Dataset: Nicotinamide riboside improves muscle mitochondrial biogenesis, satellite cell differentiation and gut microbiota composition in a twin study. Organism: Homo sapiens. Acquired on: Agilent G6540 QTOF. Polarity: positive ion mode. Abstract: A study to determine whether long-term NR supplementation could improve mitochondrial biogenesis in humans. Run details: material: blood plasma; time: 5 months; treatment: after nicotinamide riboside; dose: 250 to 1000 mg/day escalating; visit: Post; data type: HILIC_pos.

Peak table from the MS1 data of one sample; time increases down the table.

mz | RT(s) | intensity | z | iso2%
498.401 | 5 | 5.3e2 | - | -
156.115 | 5 | 4.6e2 | - | -
139.049 | 7 | 5.7e2 | - | -
382.375 | 7 | 4.0e2 | - | -
547.398 | 7 | 3.8e2 | - | -
182.137 | 8 | 5.3e2 | - | -
209.165 | 9 | 6.4e2 | - | -
107.070 | 9 | 6.2e2 | - | -
354.341 | 9 | 5.4e2 | - | -
305.268 | 9 | 5.0e2 | - | -
256.228 | 9 | 3.8e2 | - | -
227.175 | 10 | 2.0e3 | - | -
453.347 | 10 | 4.9e2 | - | -
240.197 | 10 | 5.6e2 | - | -
112.038 | 10 | 4.5e2 | - | -
127.085 | 10 | 4.4e2 | - | -
344.231 | 10 | 3.8e2 | - | -
227.211 | 10 | 3.8e2 | - | -
195.187 | 11 | 6.9e2 | - | -
440.386 | 11 | 5.7e2 | - | -
408.331 | 11 | 5.2e2 | - | -
325.203 | 12 | 6.3e2 | - | -
352.317 | 12 | 4.8e2 | - | -
437.376 | 12 | 4.1e2 | - | -
110.061 | 12 | 3.8e2 | - | -
235.133 | 12 | 4.4e2 | - | -
110.059 | 12 | 4.0e2 | - | -
572.464 | 12 | 3.7e2 | - | -
283.177 | 13 | 6.3e2 | - | -
440.378 | 13 | 5.9e2 | - | -
311.183 | 13 | 4.5e2 | - | -
167.116 | 13 | 6.3e2 | - | -
230.179 | 13 | 6.1e2 | - | -
344.227 | 13 | 4.4e2 | - | -
711.213 | 13 | 3.8e2 | - | -
322.287 | 15 | 9.3e2 | - | -
256.176 | 15 | 5.7e2 | - | -
92.933 | 15 | 5.6e2 | - | -
227.173 | 15 | 1.4e3 | - | -
139.051 | 15 | 6.2e2 | - | -
346.134 | 15 | 5.0e2 | - | -
185.165 | 15 | 4.8e2 | - | -
150.076 | 15 | 3.8e2 | - | -
659.515 | 16 | 5.1e2 | - | -
198.159 | 16 | 4.5e2 | - | -
343.296 | 16 | 4.2e2 | - | -
272.233 | 16 | 7.3e2 | - | -
224.131 | 16 | 6.3e2 | - | -
277.198 | 16 | 5.2e2 | - | -
128.107 | 16 | 4.9e2 | - | -
703.543 | 16 | 4.4e2 | - | -
178.121 | 16 | 3.9e2 | - | -
484.403 | 17 | 5.5e2 | - | -
243.210 | 17 | 4.9e2 | - | -
223.991 | 17 | 4.6e2 | - | -
354.338 | 17 | 4.3e2 | - | -
208.135 | 17 | 4.1e2 | - | -
228.232 | 17 | 4.0e2 | - | -
378.329 | 18 | 6.5e2 | - | -
230.174 | 18 | 5.7e2 | - | -
290.286 | 18 | 5.4e2 | - | -
356.192 | 18 | 4.5e2 | - | -
196.148 | 18 | 3.9e2 | - | -
428.384 | 19 | 7.2e2 | - | -
141.102 | 19 | 5.5e2 | - | -
268.137 | 19 | 4.0e2 | - | -
126.110 | 20 | 5.6e2 | - | -
174.127 | 20 | 5.2e2 | - | -
306.278 | 20 | 5.1e2 | - | -
181.170 | 20 | 4.6e2 | - | -
710.205 | 20 | 6.1e2 | - | -
209.162 | 20 | 5.2e2 | - | -
364.138 | 20 | 5.1e2 | - | -
79.989 | 20 | 5.0e2 | - | -
472.372 | 20 | 4.8e2 | - | -
311.184 | 20 | 4.7e2 | - | -
288.249 | 20 | 3.8e2 | - | -
195.185 | 21 | 9.6e2 | - | -
365.345 | 21 | 6.1e2 | - | -
156.112 | 21 | 5.8e2 | - | -
178.159 | 21 | 5.1e2 | - | -
245.193 | 21 | 5.0e2 | - | -
171.150 | 21 | 5.0e2 | - | -
288.230 | 21 | 4.1e2 | - | -
312.159 | 21 | 8.5e2 | - | -
142.122 | 21 | 5.7e2 | - | -
454.373 | 22 | 7.6e2 | - | -
382.379 | 22 | 6.6e2 | - | -
152.117 | 22 | 6.4e2 | - | -
251.186 | 22 | 5.7e2 | - | -
422.348 | 22 | 5.4e2 | - | -
528.407 | 22 | 4.5e2 | - | -
429.340 | 22 | 4.1e2 | - | -
234.097 | 23 | 4.6e2 | - | -
393.325 | 23 | 4.5e2 | - | -
214.183 | 23 | 5.4e2 | - | -
133.080 | 23 | 5.1e2 | - | -
238.189 | 23 | 4.6e2 | - | -
153.137 | 23 | 4.3e2 | - | -
115.087 | 23 | 4.1e2 | - | -
252.207 | 23 | 4.1e2 | - | -
289.293 | 24 | 6.9e2 | - | -
223.216 | 24 | 4.9e2 | - | -
396.360 | 24 | 4.3e2 | - | -
213.196 | 24 | 5.7e2 | - | -
629.504 | 24 | 4.3e2 | - | -
894.753 | 25 | 1.1e3 | - | -
585.475 | 25 | 5.9e2 | - | -
694.495 | 26 | 1.9e3 | - | -
588.441 | 26 | 1.6e3 | - | -
540.401 | 26 | 1.3e3 | - | -
427.357 | 27 | 1.6e3 | - | -
529.427 | 27 | 1.9e3 | - | -
634.453 | 27 | 1.7e3 | - | -
378.324 | 27 | 1.7e3 | - | -
301.217 | 27 | 1.6e3 | - | -
475.377 | 27 | 1.2e3 | - | -
443.352 | 28 | 2.0e3 | - | -
503.410 | 28 | 1.9e3 | - | -
600.317 | 28 | 1.8e3 | - | -
489.356 | 28 | 1.6e3 | - | -
612.331 | 28 | 1.5e3 | - | -
59.060 | 28 | 1.3e3 | - | -
421.355 | 28 | 1.1e3 | - | -
311.223 | 29 | 2.0e3 | - | -
805.460 | 29 | 1.9e3 | - | -
628.503 | 29 | 1.8e3 | - | -
293.209 | 29 | 1.6e3 | - | -
463.342 | 29 | 1.5e3 | - | -
229.198 | 29 | 1.5e3 | - | -
239.163 | 29 | 1.4e3 | - | -
164.144 | 29 | 1.7e3 | - | -
688.519 | 29 | 1.6e3 | - | -
331.131 | 29 | 1.5e3 | - | -
181.132 | 29 | 1.1e3 | - | -
167.116 | 29 | 9.6e2 | - | -
333.299 | 29 | 9.3e2 | - | -
455.275 | 30 | 2.1e3 | - | -
439.382 | 30 | 1.7e3 | - | -
764.409 | 30 | 1.5e3 | - | -
810.412 | 30 | 1.4e3 | - | -
114.055 | 30 | 1.0e3 | - | -
658.330 | 30 | 9.0e2 | - | -
882.435 | 31 | 1.7e3 | - | -
940.472 | 31 | 1.6e3 | 1 | -
186.149 | 31 | 1.1e3 | - | -
199.131 | 31 | 1.1e3 | - | -
234.222 | 31 | 1.1e3 | - | -
938.462 | 31 | 9.0e2 | - | -
383.331 | 31 | 8.5e2 | - | -
585.476 | 31 | 6.9e2 | - | -
433.330 | 31 | 1.7e3 | - | -
415.207 | 31 | 1.6e3 | - | -
768.398 | 31 | 1.5e3 | - | -
708.346 | 31 | 1.5e3 | - | -
710.359 | 31 | 1.2e3 | - | -
838.411 | 31 | 1.2e3 | 1 | -
766.388 | 31 | 1.1e3 | - | -
1012.501 | 31 | 1.1e3 | - | -
753.375 | 31 | 1.1e3 | - | -
494.260 | 31 | 1.0e3 | - | -
1068.522 | 31 | 6.5e2 | - | -
666.334 | 32 | 1.9e3 | - | -
530.282 | 32 | 1.8e3 | - | -
884.448 | 32 | 1.7e3 | - | -
301.119 | 32 | 1.5e3 | - | -
840.423 | 32 | 1.5e3 | - | -
285.126 | 32 | 1.3e3 | - | -
1070.535 | 32 | 1.1e3 | - | -
1186.583 | 32 | 1.0e3 | - | -
262.255 | 32 | 8.9e2 | - | -
172.133 | 32 | 8.9e2 | - | -
300.202 | 32 | 8.4e2 | - | -
561.291 | 32 | 1.6e3 | - | -
970.486 | 32 | 1.6e3 | - | -
691.353 | 32 | 1.5e3 | - | -
1014.506 | 32 | 1.5e3 | - | -
594.313 | 32 | 1.5e3 | - | -
968.473 | 32 | 1.1e3 | 1 | -
883.441 | 32 | 1.1e3 | - | -
1200.600 | 32 | 1.1e3 | - | -
923.012 | 32 | 1.0e3 | - | -
355.263 | 32 | 9.2e2 | - | -
454.374 | 32 | 7.7e2 | - | -
462.322 | 32 | 6.4e2 | - | -
954.467 | 32 | 6.1e2 | - | -
710.206 | 32 | 5.8e2 | - | -
1028.525 | 33 | 1.7e3 | 1 | -
926.460 | 33 | 1.6e3 | 1 | -
1026.512 | 33 | 1.3e3 | - | -
678.331 | 33 | 1.2e3 | - | -
826.411 | 33 | 1.1e3 | - | -
1013.503 | 33 | 8.9e2 | - | -
732.370 | 33 | 7.3e2 | - | -
1143.564 | 33 | 7.2e2 | - | -
955.473 | 33 | 6.3e2 | - | -
607.295 | 34 | 1.6e3 | - | -
209.130 | 34 | 1.5e3 | - | -
677.300 | 34 | 1.4e3 | - | -
370.241 | 34 | 1.4e3 | - | -
1158.588 | 34 | 1.3e3 | 1 | -
856.447 | 34 | 1.3e3 | - | -
1056.523 | 34 | 1.3e3 | 1 | -
1144.573 | 34 | 1.1e3 | - | -
129.102 | 34 | 1.1e3 | - | -
143.117 | 34 | 1.0e3 | - | -
821.417 | 34 | 1.0e3 | - | -
1100.547 | 34 | 9.6e2 | - | -
642.331 | 34 | 8.7e2 | - | -
854.432 | 34 | 8.5e2 | - | -
381.339 | 34 | 7.6e2 | - | -
216.161 | 34 | 7.3e2 | - | -
956.482 | 34 | 7.0e2 | - | -
162.128 | 34 | 1.4e3 | - | -
346.131 | 34 | 1.2e3 | - | -
391.341 | 34 | 8.9e2 | - | -
984.494 | 34 | 8.5e2 | - | -
869.441 | 34 | 8.3e2 | - | -
372.347 | 34 | 7.8e2 | - | -
1288.652 | 34 | 7.8e2 | - | -
1230.609 | 34 | 6.9e2 | - | -
1274.636 | 34 | 6.9e2 | - | -
242.174 | 34 | 6.6e2 | - | -
1272.624 | 34 | 5.8e2 | - | -
224.128 | 34 | 4.9e2 | - | -
644.161 | 35 | 9.8e2 | - | -
199.108 | 35 | 9.4e2 | - | -
150.055 | 35 | 9.4e2 | - | -
1116.572 | 35 | 8.2e2 | - | -
870.438 | 35 | 7.7e2 | - | -
176.144 | 35 | 6.5e2 | - | -
778.556 | 35 | 6.2e2 | - | -
97.065 | 35 | 1.5e3 | - | -
155.118 | 35 | 9.9e2 | - | -
868.433 | 35 | 7.1e2 | - | -
322.284 | 35 | 6.7e2 | - | -
688.522 | 35 | 5.6e2 | - | -
1044.528 | 35 | 5.0e2 | - | -
451.426 | 36 | 1.2e3 | - | -
351.330 | 36 | 9.2e2 | - | -
125.091 | 36 | 7.9e2 | - | -
900.449 | 36 | 7.4e2 | - | -
934.471 | 36 | 5.7e2 | 2 | -
862.435 | 36 | 5.1e2 | - | -
422.345 | 36 | 4.7e2 | - | -
659.514 | 36 | 4.4e2 | - | -
140.107 | 37 | 1.8e3 | - | -
158.117 | 37 | 1.4e3 | - | -
537.536 | 37 | 1.2e3 | - | -
999.497 | 37 | 9.1e2 | - | -
337.144 | 37 | 8.9e2 | - | -
242.220 | 37 | 8.7e2 | - | -
195.186 | 37 | 6.9e2 | - | -
998.492 | 37 | 4.8e2 | - | -
700.572 | 37 | 2.1e3 | - | -
182.190 | 37 | 1.1e3 | - | -
391.284 | 37 | 1.1e3 | - | -
565.566 | 37 | 9.6e2 | - | -
315.133 | 37 | 8.8e2 | - | -
157.133 | 37 | 6.0e2 | - | -
992.497 | 37 | 5.5e2 | - | -
139.123 | 38 | 1.7e3 | - | -
483.408 | 38 | 1.5e3 | - | -
647.236 | 38 | 1.0e3 | - | -
182.154 | 38 | 8.1e2 | - | -
202.141 | 38 | 6.9e2 | - | -
154.086 | 38 | 6.8e2 | - | -
289.292 | 38 | 6.4e2 | - | -
110.059 | 38 | 5.8e2 | - | -
913.464 | 38 | 5.7e2 | - | -
971.489 | 38 | 5.3e2 | - | -
210.162 | 38 | 5.1e2 | - | -
178.160 | 38 | 1.5e3 | - | -
282.279 | 38 | 1.3e3 | - | -
105.954 | 38 | 1.3e3 | - | -
141.102 | 38 | 8.8e2 | - | -
213.196 | 38 | 6.2e2 | - | -
440.381 | 38 | 5.9e2 | - | -
1085.530 | 38 | 4.5e2 | - | -
1128.550 | 38 | 4.4e2 | - | -
226.217 | 39 | 1.2e3 | - | -
203.064 | 39 | 1.0e3 | - | -
841.592 | 39 | 9.4e2 | - | -
239.149 | 39 | 8.8e2 | - | -
385.351 | 39 | 7.8e2 | - | -
316.320 | 39 | 6.1e2 | - | -
1064.537 | 39 | 5.8e2 | - | -
159.157 | 39 | 4.5e2 | - | -
352.319 | 39 | 4.1e2 | - | -
195.147 | 40 | 1.1e3 | - | -
1043.526 | 40 | 6.0e2 | - | -
716.557 | 42 | 2.1e3 | 1 | -
690.540 | 42 | 1.4e3 | - | -
166.063 | 42 | 1.3e3 | - | -
1476.115 | 42 | 9.6e2 | - | -
596.323 | 42 | 8.0e2 | - | -
1498.095 | 42 | 6.9e2 | - | -
422.327 | 43 | 2.0e3 | - | -
384.310 | 43 | 1.6e3 | - | -
386.326 | 43 | 1.4e3 | - | -
520.334 | 43 | 7.0e2 | - | -
1586.139 | 43 | 7.5e2 | - | -
817.630 | 43 | 6.9e2 | - | -
858.605 | 43 | 6.7e2 | - | -
826.599 | 44 | 1.9e3 | - | -
650.475 | 44 | 1.9e3 | - | -
168.123 | 44 | 1.8e3 | - | -
1482.095 | 44 | 1.8e3 | 1 | 84
821.604 | 44 | 1.7e3 | - | -
738.543 | 44 | 1.7e3 | - | -
583.255 | 44 | 8.1e2 | - | -
846.632 | 44 | 6.4e2 | - | -
89.059 | 44 | 6.0e2 | - | -
846.538 | 44 | 5.3e2 | - | -
659.511 | 44 | 4.2e2 | - | -
172.133 | 45 | 2.1e3 | - | -
415.340 | 45 | 1.9e3 | - | -
336.317 | 45 | 9.1e2 | - | -
1576.144 | 45 | 7.2e2 | - | -
159.158 | 45 | 5.1e2 | - | -
137.069 | 45 | 4.3e2 | - | -
1523.098 | 45 | 1.2e3 | - | -
385.309 | 45 | 5.4e2 | - | -
700.528 | 46 | 2.1e3 | 1 | -
140.143 | 46 | 1.7e3 | - | -
702.538 | 46 | 1.1e3 | 1 | -
181.134 | 46 | 7.7e2 | - | -
123.116 | 46 | 7.6e2 | - | -
788.515 | 46 | 5.9e2 | - | -
122.056 | 46 | 4.6e2 | - | -
820.523 | 46 | 1.2e3 | 1 | -
425.362 | 46 | 8.5e2 | - | -
159.112 | 46 | 8.2e2 | - | -
1499.089 | 46 | 5.9e2 | - | -
823.551 | 46 | 5.5e2 | - | -
251.184 | 46 | 4.2e2 | - | -
824.559 | 47 | 1.3e3 | 1 | -
164.073 | 47 | 1.2e3 | - | -
143.118 | 47 | 1.0e3 | - | -
516.416 | 47 | 8.0e2 | - | -
738.522 | 47 | 7.8e2 | - | -
532.440 | 48 | 1.5e3 | - | -
150.127 | 48 | 1.2e3 | - | -
139.050 | 48 | 1.0e3 | - | -
844.526 | 48 | 5.8e2 | - | -
144.139 | 48 | 5.5e2 | - | -
193.143 | 48 | 5.4e2 | - | -
346.130 | 48 | 3.8e2 | - | -
288.290 | 48 | 1.8e3 | - | -
308.295 | 48 | 1.8e3 | - | -
154.159 | 48 | 5.3e2 | - | -
213.196 | 48 | 5.0e2 | - | -
515.412 | 49 | 1.5e3 | - | -
266.224 | 49 | 1.1e3 | - | -
364.248 | 49 | 1.0e3 | - | -
332.262 | 49 | 7.2e2 | - | -
541.451 | 49 | 6.5e2 | - | -
584.264 | 49 | 5.6e2 | - | -
290.282 | 49 | 4.4e2 | - | -
139.124 | 49 | 1.6e3 | - | -
765.525 | 49 | 1.5e3 | - | -
257.175 | 49 | 1.3e3 | - | -
162.127 | 49 | 9.0e2 | - | -
157.134 | 49 | 7.7e2 | - | -
237.233 | 49 | 7.0e2 | - | -
243.205 | 49 | 4.7e2 | - | -
429.339 | 49 | 4.6e2 | - | -
799.551 | 49 | 4.6e2 | - | -
86.060 | 50 | 1.4e3 | - | -
312.326 | 50 | 1.2e3 | - | -
633.257 | 50 | 1.1e3 | 1 | -
716.353 | 50 | 8.6e2 | - | -
372.275 | 50 | 5.3e2 | - | -
175.095 | 50 | 5.0e2 | - | -
224.128 | 50 | 3.9e2 | - | -
682.365 | 51 | 1.7e3 | 1 | -
386.291 | 51 | 1.3e3 | - | -
128.071 | 51 | 1.0e3 | - | -
148.112 | 51 | 8.0e2 | - | -
410.347 | 51 | 4.4e2 | - | -
356.076 | 51 | 4.3e2 | - | -
206.191 | 51 | 4.0e2 | - | -
195.147 | 51 | 1.0e3 | - | -
333.299 | 51 | 9.0e2 | - | -
798.542 | 51 | 8.3e2 | - | -
322.285 | 51 | 7.4e2 | - | -
384.277 | 51 | 6.6e2 | - | -
141.102 | 51 | 6.1e2 | - | -
210.159 | 51 | 5.5e2 | - | -
365.344 | 51 | 5.1e2 | - | -
326.230 | 51 | 4.8e2 | - | -
169.133 | 51 | 4.6e2 | - | -
319.129 | 51 | 3.9e2 | - | -
223.119 | 52 | 2.1e3 | - | -
380.337 | 52 | 2.0e3 | - | -
240.145 | 52 | 9.9e2 | - | -
466.352 | 52 | 5.5e2 | - | -
111.055 | 52 | 5.2e2 | - | -
283.173 | 52 | 5.1e2 | - | -
601.470 | 52 | 4.6e2 | - | -
